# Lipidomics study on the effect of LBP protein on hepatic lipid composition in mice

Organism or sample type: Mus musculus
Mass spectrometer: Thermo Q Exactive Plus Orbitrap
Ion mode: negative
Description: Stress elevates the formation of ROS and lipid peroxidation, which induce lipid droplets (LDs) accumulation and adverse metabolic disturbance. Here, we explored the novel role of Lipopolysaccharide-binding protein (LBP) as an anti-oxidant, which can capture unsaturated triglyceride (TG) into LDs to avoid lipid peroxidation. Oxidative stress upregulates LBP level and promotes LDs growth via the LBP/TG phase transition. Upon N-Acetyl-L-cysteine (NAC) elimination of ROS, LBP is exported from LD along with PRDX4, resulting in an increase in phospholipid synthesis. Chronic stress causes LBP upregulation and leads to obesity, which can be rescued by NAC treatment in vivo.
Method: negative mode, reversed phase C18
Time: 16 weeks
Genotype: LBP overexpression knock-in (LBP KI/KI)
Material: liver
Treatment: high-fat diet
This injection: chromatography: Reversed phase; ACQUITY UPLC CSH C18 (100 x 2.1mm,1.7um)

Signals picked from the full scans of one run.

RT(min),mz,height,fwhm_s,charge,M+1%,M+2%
12.36,860.6337,2.6e5,13,1,58,19
12.36,1129.6190,2.2e5,7,1,61,-
12.36,983.6122,1.4e5,11,-,-,-
12.36,1055.6153,1.2e5,6,-,-,-
12.36,987.6294,1.1e5,7,-,-,-
12.36,1197.6058,1.1e5,6,1,81,-
12.36,1123.6015,9.8e4,6,-,-,-
12.36,909.6335,7.5e4,6,-,-,-
12.36,1139.5738,7.2e4,6,-,-,-
12.36,241.1790,5.0e4,88,-,-,-
12.36,215.0668,5.0e4,117,-,-,-
12.36,203.0907,4.2e4,48,-,-,-
12.38,847.6399,2.4e5,6,1,71,59
12.38,915.6278,2.3e5,6,-,-,-
12.38,1003.6007,1.2e5,7,-,-,-
12.38,1051.5966,1.1e5,12,1,79,-
12.38,797.6457,1.0e5,6,1,47,-
12.38,917.6292,9.5e4,10,-,-,-
12.38,214.4177,8.6e4,7,-,-,-
12.38,1187.5697,5.1e4,11,-,-,-
12.41,990.7046,1.9e5,6,1,43,-
12.41,402.8823,1.0e5,255,-,-,-
12.41,928.6204,7.4e4,8,-,-,-
12.41,335.8888,6.5e4,38,-,-,-
12.41,275.1483,4.4e4,96,-,-,-
12.41,299.0000,4.1e4,17,-,-,-
12.41,245.1012,3.9e4,23,-,-,-
12.41,522.1915,3.6e4,11,-,-,-
12.43,1247.3002,2.1e5,6,-,-,-
12.43,223.0263,1.8e5,6,-,-,-
12.43,1025.5878,1.4e5,10,1,57,-
12.43,984.6167,1.4e5,11,1,66,-
12.43,239.0579,1.2e5,6,-,-,-
12.43,230.0472,6.6e4,14,-,-,-
12.43,780.5872,5.9e4,6,-,-,-
12.43,1081.6064,3.9e4,7,-,-,-
12.45,961.6127,2.5e5,8,1,55,19
12.45,771.6313,2.5e5,7,1,54,-
12.45,224.8017,2.5e5,15,-,-,-
12.45,957.6007,2.4e5,8,1,68,51
12.45,1029.6002,2.3e5,8,1,43,-
12.45,207.9137,2.2e5,7,-,-,-
12.45,913.5617,2.2e5,8,1,53,-
12.45,1097.5860,1.8e5,8,1,57,-
12.45,1171.5899,1.7e5,8,1,78,23
12.45,226.7993,1.7e5,11,-,-,-
12.45,1045.5715,1.7e5,8,1,69,-
12.45,377.2702,1.6e5,12,1,24,-
12.45,1113.5596,1.5e5,8,1,64,28
12.45,883.6173,1.5e5,8,1,64,-
12.45,1619.3123,1.4e5,6,-,-,-
12.45,1686.2968,1.3e5,6,-,-,-
12.45,916.6292,1.3e5,12,-,-,-
12.45,208.1646,1.3e5,7,-,-,-
12.45,210.9478,1.2e5,15,-,-,-
12.45,344.1329,1.2e5,14,-,-,-
12.45,945.6358,1.1e5,6,-,-,-
12.45,1093.5751,1.0e5,8,1,47,-
12.45,976.5816,9.4e4,6,-,-,-
12.45,207.9199,9.4e4,7,-,-,-
12.45,1181.5451,9.1e4,7,-,-,-
12.45,973.5852,9.1e4,10,1,60,-
12.45,236.1035,9.0e4,11,-,-,-
12.45,1013.6226,8.3e4,7,1,61,-
12.45,1041.5709,8.2e4,8,-,-,-
12.45,981.5496,8.0e4,7,-,-,-
12.45,493.2389,6.9e4,12,-,-,-
12.45,341.1066,6.8e4,23,-,-,-
12.45,772.4815,6.5e4,11,-,-,-
12.45,682.5267,5.5e4,6,-,-,-
12.45,506.3323,5.4e4,14,-,-,-
12.45,233.9285,5.2e4,27,-,-,-
12.45,271.1533,5.1e4,12,-,-,-
12.45,225.9581,5.0e4,15,-,-,-
12.45,1109.5551,5.0e4,10,-,-,-
12.45,201.9389,5.0e4,21,-,-,-
12.45,224.9109,4.9e4,6,-,-,-
12.45,393.8913,4.9e4,141,-,-,-
12.45,301.5423,4.8e4,19,-,-,-
12.45,225.1476,4.7e4,52,-,-,-
12.45,297.1687,4.5e4,36,-,-,-
12.45,299.1843,4.2e4,29,-,-,-
12.45,243.0857,4.1e4,30,-,-,-
12.45,763.5711,4.0e4,11,-,-,-
12.48,1165.5738,1.3e5,7,1,56,-
12.48,699.4742,8.7e4,27,-,-,-
12.48,1119.5827,8.2e4,11,1,76,-
12.48,1233.5578,7.8e4,7,-,-,-
12.48,1161.5620,7.7e4,7,-,-,-
12.48,232.9299,7.6e4,14,-,-,-
12.48,1082.6113,7.1e4,7,-,-,-
12.48,380.2693,5.8e4,12,-,-,-
12.48,460.3273,5.8e4,18,-,-,-
12.48,221.1528,5.7e4,11,-,-,-
12.48,297.2050,5.2e4,23,-,-,-
12.48,281.1738,4.8e4,18,-,-,-
12.48,406.8778,4.7e4,95,-,-,-
12.48,283.2257,3.7e4,10,-,-,-
12.48,231.8692,3.7e4,15,-,-,-
12.50,491.3563,1.3e5,11,-,-,-
12.50,1239.5764,7.4e4,10,1,85,-
12.50,204.9551,6.4e4,38,-,-,-
12.50,346.0158,4.0e4,11,-,-,-
12.50,390.9034,3.8e4,19,-,-,-
12.50,403.2615,3.7e4,27,-,-,-
12.50,229.1789,3.7e4,18,-,-,-
12.52,709.5398,2.0e5,7,1,44,-
12.52,281.2103,3.6e4,22,-,-,-
12.54,844.6470,1.4e5,5,1,49,-
12.54,527.3555,4.5e4,23,-,-,-
12.59,763.6059,1.6e5,5,1,47,-
12.63,356.9197,4.2e4,104,-,-,-
12.65,840.5689,9.5e4,7,1,52,-
12.65,746.5661,6.9e4,5,-,-,-
12.65,334.8953,5.1e4,244,-,-,-
12.68,798.5979,5.4e4,10,-,-,-
12.68,316.8848,4.4e4,63,-,-,-
12.68,754.8212,3.9e4,22,-,-,-
12.68,447.9063,3.8e4,16,-,-,-
12.70,594.8410,4.8e4,85,-,-,-
12.70,605.8850,3.8e4,23,-,-,-
12.70,482.8725,3.7e4,18,-,-,-
12.72,515.8930,4.6e4,99,-,-,-
12.72,368.9056,4.3e4,81,-,-,-
12.72,214.9527,4.2e4,11,-,-,-
12.72,352.9095,3.8e4,56,-,-,-
12.72,218.9805,3.8e4,58,-,-,-
12.72,454.8444,3.7e4,26,-,-,-
12.72,240.8689,3.6e4,76,-,-,-
12.72,614.8251,3.5e4,14,-,-,-
12.75,576.8600,7.3e4,122,-,-,-
12.75,1163.7429,3.5e4,7,-,-,-
12.77,936.5757,1.8e5,6,1,47,-
12.77,844.6395,1.6e5,7,-,-,-
12.77,859.6856,1.2e5,7,1,60,-
12.77,922.6569,7.6e4,6,1,63,-
12.77,808.5277,4.4e4,6,-,-,-
12.77,704.8108,4.0e4,47,-,-,-
12.77,255.1220,3.9e4,73,-,-,-
12.77,526.8483,3.7e4,27,-,-,-
12.79,582.8775,2.4e5,170,-,-,-
12.79,400.9065,9.7e4,175,-,-,-
12.79,300.9000,7.4e4,84,-,-,-
12.79,566.8335,6.6e4,62,-,-,-
12.79,214.9497,5.7e4,111,-,-,-
12.79,522.8311,5.0e4,38,-,-,-
12.79,424.9087,4.2e4,81,-,-,-
12.79,463.8938,3.6e4,25,-,-,-
12.79,323.9069,3.5e4,51,-,-,-
12.82,846.6792,1.7e5,7,-,-,-
12.82,707.5906,1.6e5,6,1,48,-
12.82,492.8954,4.0e4,101,-,-,-
12.84,964.6283,1.4e5,6,1,57,-
12.84,644.8469,6.0e4,115,-,-,-
12.84,540.9009,3.7e4,58,-,-,-
12.84,214.9879,3.6e4,29,-,-,-
12.84,985.6302,3.6e4,12,-,-,-
12.84,325.9042,3.5e4,25,-,-,-
12.86,833.6706,2.3e5,8,1,49,-
12.86,258.9140,1.8e5,298,-,-,-
12.86,901.6579,9.6e4,6,-,-,-
12.86,386.8567,7.3e4,55,-,-,-
12.86,260.7701,5.5e4,66,-,-,-
12.86,318.8697,4.1e4,23,-,-,-
12.89,656.5546,1.6e5,7,1,49,-
12.89,776.8114,4.4e4,59,-,-,-
12.89,570.8345,4.3e4,54,-,-,-
12.89,360.9720,3.6e4,39,-,-,-
12.93,582.8054,3.8e4,48,-,-,-
12.98,877.6973,1.1e5,7,1,62,-
12.98,1043.6154,5.6e4,7,-,-,-
12.98,214.9923,4.3e4,10,-,-,-
13.00,1049.6324,1.8e5,8,1,57,-
13.00,1117.6195,1.2e5,7,1,48,-
13.00,835.6424,9.8e4,7,1,44,39
13.00,903.6293,8.5e4,7,1,44,40
13.00,1185.6050,7.5e4,6,-,-,-
13.00,971.6163,6.1e4,7,-,-,-
13.05,506.3326,4.7e4,45,-,-,-
13.07,702.8076,5.9e4,133,-,-,-
13.07,498.8461,5.4e4,90,-,-,-
13.07,434.8597,3.9e4,43,-,-,-
13.09,858.6636,7.9e4,5,-,-,-
13.09,506.8585,4.4e4,130,-,-,-
13.11,448.8480,3.6e4,70,-,-,-
13.11,614.8246,3.6e4,23,-,-,-
13.14,722.4919,1.3e5,5,1,38,-
13.14,640.5858,6.8e4,5,-,-,-
13.14,420.9033,5.8e4,112,-,-,-
13.14,350.1232,3.5e4,71,-,-,-
13.16,719.4925,1.1e5,8,1,38,-
13.18,700.5978,7.5e4,7,-,-,-
13.18,458.8774,6.5e4,28,-,-,-
13.18,395.9056,3.9e4,70,-,-,-
13.18,637.5857,3.7e4,11,-,-,-
13.18,366.8723,3.6e4,33,-,-,-
13.18,514.8166,3.5e4,51,-,-,-
13.21,792.5335,2.3e5,7,1,47,-
13.21,710.6267,1.1e5,8,1,43,-
13.21,692.8514,6.6e4,163,-,-,-
